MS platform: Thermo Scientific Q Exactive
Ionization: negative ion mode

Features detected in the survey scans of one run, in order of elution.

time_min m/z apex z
6.16 361.187 1.2e5 -
6.16 95.050 1.0e5 -
6.16 477.270 9.9e4 -
6.16 193.065 9.7e4 -
6.16 137.061 9.6e4 -
6.16 357.192 9.1e4 -
6.16 335.171 9.0e4 -
6.16 275.150 8.3e4 -
6.16 393.213 8.1e4 -
6.16 331.176 7.8e4 -
6.16 519.317 7.7e4 -
6.16 291.145 7.3e4 -
6.16 150.056 7.2e4 -
6.16 194.988 7.1e4 -
6.16 300.009 6.9e4 -
6.16 359.207 6.8e4 -
6.16 350.040 6.8e4 -
6.16 97.029 6.0e4 -
6.16 151.076 6.0e4 -
6.16 379.234 5.9e4 -
6.16 215.051 5.9e4 -
6.16 551.307 5.8e4 -
6.16 139.077 5.8e4 -
6.16 92.034 5.5e4 -
6.16 345.155 5.4e4 -
6.16 417.213 5.4e4 -
6.16 359.171 5.2e4 -
6.16 680.956 5.1e4 -
6.16 269.212 4.9e4 -
6.16 327.181 4.8e4 -
6.16 467.249 4.4e4 -
6.16 475.254 4.3e4 -
6.16 343.176 4.1e4 -
6.16 403.197 3.9e4 -
6.17 159.002 3.4e5 -
6.17 459.326 2.7e5 1
6.17 363.202 2.3e5 -
6.17 311.168 2.1e5 -
6.17 230.039 2.1e5 -
6.17 325.184 1.7e5 -
6.17 259.118 1.6e5 -
6.17 421.244 1.4e5 -
6.17 317.160 1.4e5 -
6.17 391.197 1.3e5 -
6.17 111.045 1.2e5 -
6.17 277.129 1.1e5 -
6.17 495.281 1.0e5 -
6.17 433.244 9.7e4 -
6.17 244.130 9.6e4 -
6.17 377.218 8.4e4 -
6.17 535.312 7.3e4 -
6.17 463.255 7.1e4 -
6.17 493.265 6.8e4 -
6.17 511.275 6.8e4 -
6.17 289.129 6.3e4 -
6.17 315.145 6.1e4 -
6.17 215.115 6.0e4 -
6.17 345.192 5.9e4 -
6.17 329.160 5.7e4 -
6.17 303.181 5.4e4 -
6.17 451.254 5.4e4 -
6.17 491.286 5.2e4 -
6.17 509.296 5.2e4 -
6.17 321.192 5.1e4 -
6.17 249.016 5.0e4 -
6.17 136.040 5.0e4 -
6.17 507.280 4.8e4 -
6.17 403.264 4.8e4 -
6.17 447.259 4.6e4 -
6.17 196.011 4.4e4 -
6.17 407.228 4.0e4 -
6.17 401.218 3.8e4 -
6.17 121.066 3.8e4 -
6.17 316.978 3.7e4 -
6.17 283.155 3.7e4 -
6.18 297.153 1.5e5 -
6.18 163.062 1.1e5 -
6.18 224.165 1.1e5 -
6.18 243.123 7.0e4 -
6.18 450.979 5.8e4 -
6.18 249.081 5.6e4 -
6.18 445.244 5.2e4 -
6.18 195.102 5.2e4 -
6.18 415.234 4.8e4 -
6.18 146.024 4.7e4 -
6.18 140.009 4.1e4 -
6.18 153.092 4.0e4 -
6.18 135.051 3.9e4 -
6.18 139.040 3.3e4 -
6.18 141.286 3.2e4 -
6.19 532.982 5.6e4 -
6.19 149.024 5.5e4 -
6.19 114.020 4.3e4 -
6.19 195.077 4.0e4 -
6.19 196.073 3.9e4 -
6.20 103.957 3.0e5 -
6.20 130.061 2.1e5 -
6.20 96.960 2.0e5 -
6.20 105.955 1.5e5 -
6.20 87.020 6.4e4 -
